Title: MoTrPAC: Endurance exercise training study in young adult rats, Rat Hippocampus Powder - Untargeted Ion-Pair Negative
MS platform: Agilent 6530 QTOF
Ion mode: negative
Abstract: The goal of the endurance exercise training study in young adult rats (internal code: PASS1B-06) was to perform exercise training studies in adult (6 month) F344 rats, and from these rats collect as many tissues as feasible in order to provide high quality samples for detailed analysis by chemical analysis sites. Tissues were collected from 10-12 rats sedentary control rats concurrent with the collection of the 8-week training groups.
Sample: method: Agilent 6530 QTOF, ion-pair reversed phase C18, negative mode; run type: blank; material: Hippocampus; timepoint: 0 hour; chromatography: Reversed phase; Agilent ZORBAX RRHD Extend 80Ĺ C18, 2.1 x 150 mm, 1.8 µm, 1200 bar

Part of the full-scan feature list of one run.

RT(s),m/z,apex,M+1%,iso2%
40,452.910,1.1e3,-,-
40,778.904,9.8e2,-,-
40,538.920,8.6e2,-,-
40,115.921,7.4e2,-,-
40,670.853,7.1e2,-,-
41,616.923,1.8e3,-,-
41,742.923,1.1e3,-,-
41,472.969,8.8e2,-,-
41,712.878,7.9e2,-,-
41,716.932,7.9e2,-,-
41,520.970,7.5e2,-,-
42,512.928,1.3e3,-,-
42,540.971,1.2e3,-,-
42,528.899,1.0e3,-,-
42,596.959,9.6e2,-,-
42,464.986,9.3e2,-,-
42,469.027,7.1e2,-,-
43,574.944,1.6e3,-,-
43,634.879,1.0e3,-,-
43,502.941,8.1e2,-,-
43,517.955,8.0e2,-,-
43,672.867,7.8e2,-,-
43,550.949,7.7e2,-,-
44,399.322,1.0e3,-,-
44,546.981,7.6e2,-,-
44,451.030,7.3e2,-,-
45,736.892,1.2e3,-,-
45,776.911,8.1e2,-,-
46,452.916,1.1e3,-,-
46,578.918,8.5e2,-,-
46,756.857,8.0e2,-,-
46,726.844,7.0e2,-,-
47,476.960,1.2e3,-,-
47,732.940,1.0e3,-,-
47,654.912,8.9e2,-,-
47,550.954,8.3e2,-,-
47,720.972,7.1e2,-,-
48,410.936,1.3e3,-,-
48,692.916,1.1e3,-,-
48,632.887,1.1e3,-,-
48,524.977,9.7e2,-,-
48,818.917,8.5e2,-,-
49,558.960,1.6e3,-,-
49,530.910,9.5e2,-,-
49,536.910,8.1e2,-,-
49,424.001,8.0e2,-,-
50,428.932,9.2e2,-,-
50,650.851,9.0e2,-,-
50,780.960,7.4e2,-,-
50,626.885,7.1e2,-,-
51,694.909,1.5e3,-,-
51,545.010,1.1e3,-,-
51,696.918,7.3e2,-,-
52,574.954,1.6e3,-,-
52,512.934,1.1e3,-,-
52,620.995,9.9e2,-,-
52,710.897,9.2e2,-,-
52,636.875,7.7e2,-,-
53,514.955,1.1e3,-,-
53,236.975,9.5e2,-,-
53,387.025,9.3e2,-,-
53,484.974,8.9e2,-,-
53,560.951,8.7e2,-,-
53,526.963,7.4e2,-,-
54,476.958,1.6e3,-,-
54,316.979,1.2e3,-,-
54,532.917,1.1e3,-,-
54,634.881,1.0e3,-,-
55,682.955,1.1e3,-,-
55,756.947,7.2e2,-,-
56,658.932,1.3e3,-,-
56,676.937,9.1e2,-,-
56,644.941,7.1e2,-,-
57,456.998,1.4e3,-,-
57,622.974,1.3e3,-,-
57,640.948,1.3e3,-,-
57,438.970,8.9e2,-,-
57,774.921,8.8e2,-,-
58,576.937,1.6e3,-,-
58,674.942,1.3e3,-,-
58,618.920,1.3e3,-,-
58,554.881,1.0e3,-,-
58,818.907,7.8e2,-,-
58,517.957,7.2e2,-,-
58,642.951,7.2e2,-,-
59,216.854,1.7e3,-,-
62,872.917,1.2e3,-,-
63,856.967,2.0e3,-,-
63,952.954,1.7e3,-,-
63,509.012,1.5e3,-,-
64,1051.949,2.0e3,-,-
64,1092.961,2.0e3,-,-
64,1017.966,1.9e3,-,-
64,528.960,1.9e3,-,-
64,862.967,1.7e3,-,-
64,702.928,1.5e3,-,-
64,965.980,1.4e3,-,-
64,560.977,1.3e3,-,-
64,599.961,1.1e3,-,-
65,928.943,1.7e3,-,-
65,471.002,1.5e3,-,-
66,886.951,2.1e3,-,-
66,802.974,1.9e3,-,-
67,618.920,1.9e3,-,-
67,640.955,1.8e3,-,-
69,550.885,1.4e3,-,-
69,236.972,1.2e3,-,-
70,416.978,2.0e3,-,-
70,216.854,1.7e3,-,-
70,634.883,1.5e3,-,-
70,532.923,1.3e3,-,-
70,614.920,1.2e3,-,-
70,610.908,1.0e3,-,-
70,714.882,9.6e2,-,-
70,554.879,9.5e2,-,-
70,652.907,9.5e2,-,-
70,612.896,9.1e2,-,-
70,796.887,8.3e2,-,-
71,456.995,1.6e3,-,-
72,534.922,1.7e3,-,-
72,558.959,1.6e3,-,-
72,600.949,1.5e3,-,-
72,716.884,9.6e2,-,-
72,546.867,7.6e2,-,-
72,450.913,7.4e2,-,-
72,568.842,7.4e2,-,-
73,692.917,1.2e3,-,-
73,99.926,9.8e2,-,-
73,512.929,9.8e2,-,-
73,468.886,9.2e2,-,-
75,492.960,8.3e2,-,-
77,628.871,8.3e2,-,-
77,448.895,7.2e2,-,-
79,159.939,1.2e3,-,-
80,161.935,9.6e2,-,-
82,412.931,7.5e2,-,-
83,214.181,1.2e3,-,-
83,399.322,8.0e2,-,-
84,581.989,7.3e2,-,-
85,633.127,1.7e3,-,-
85,440.963,1.3e3,-,-
85,132.924,1.2e3,-,-
85,522.965,1.1e3,-,-
85,682.957,1.0e3,-,-
85,676.940,7.8e2,-,-
86,61.989,2.0e3,-,-
86,100.934,1.3e3,-,-
86,352.945,9.1e2,-,-
86,368.154,8.9e2,-,-
86,559.970,7.7e2,-,-
87,346.055,1.4e3,-,-
87,955.972,9.8e2,-,-
87,720.900,9.4e2,-,-
87,472.146,7.4e2,-,-
87,214.860,7.0e2,-,-
88,622.975,1.3e3,-,-
88,578.935,1.2e3,-,-
88,716.920,1.2e3,-,-
88,736.918,1.0e3,-,-
88,502.999,1.0e3,-,-
88,472.967,9.9e2,-,-
88,564.990,9.3e2,-,-
88,454.173,8.9e2,-,-
88,245.033,8.0e2,-,-
88,484.972,8.0e2,-,-
88,566.969,7.5e2,-,-
88,646.983,7.2e2,-,-
89,236.971,1.9e3,-,-
89,492.945,1.5e3,-,-
89,792.880,8.8e2,-,-
89,776.906,7.7e2,-,-
89,483.979,7.6e2,-,-
90,255.233,1.8e3,-,-
90,632.889,1.2e3,-,-
90,698.936,1.2e3,-,-
90,540.979,1.1e3,-,-
90,682.941,7.1e2,-,-
91,554.968,9.0e2,-,-
91,1039.934,7.2e2,-,-
91,802.978,7.1e2,-,-
92,600.954,1.9e3,-,-
92,612.899,1.1e3,-,-
92,660.938,1.0e3,-,-
92,577.939,1.0e3,-,-
92,662.929,1.0e3,-,-
92,702.930,8.7e2,-,-
92,599.958,8.5e2,-,-
92,706.869,7.6e2,-,-
92,681.959,7.4e2,-,-
92,736.898,7.3e2,-,-
93,283.264,1.8e3,-,-
93,722.960,1.1e3,-,-
93,856.922,8.6e2,-,-
93,517.951,7.7e2,-,-
94,400.978,1.6e3,-,-
94,514.953,1.2e3,-,-
94,740.938,1.2e3,-,-
94,690.907,9.5e2,-,-
94,604.971,9.1e2,-,-
94,684.961,7.7e2,-,-
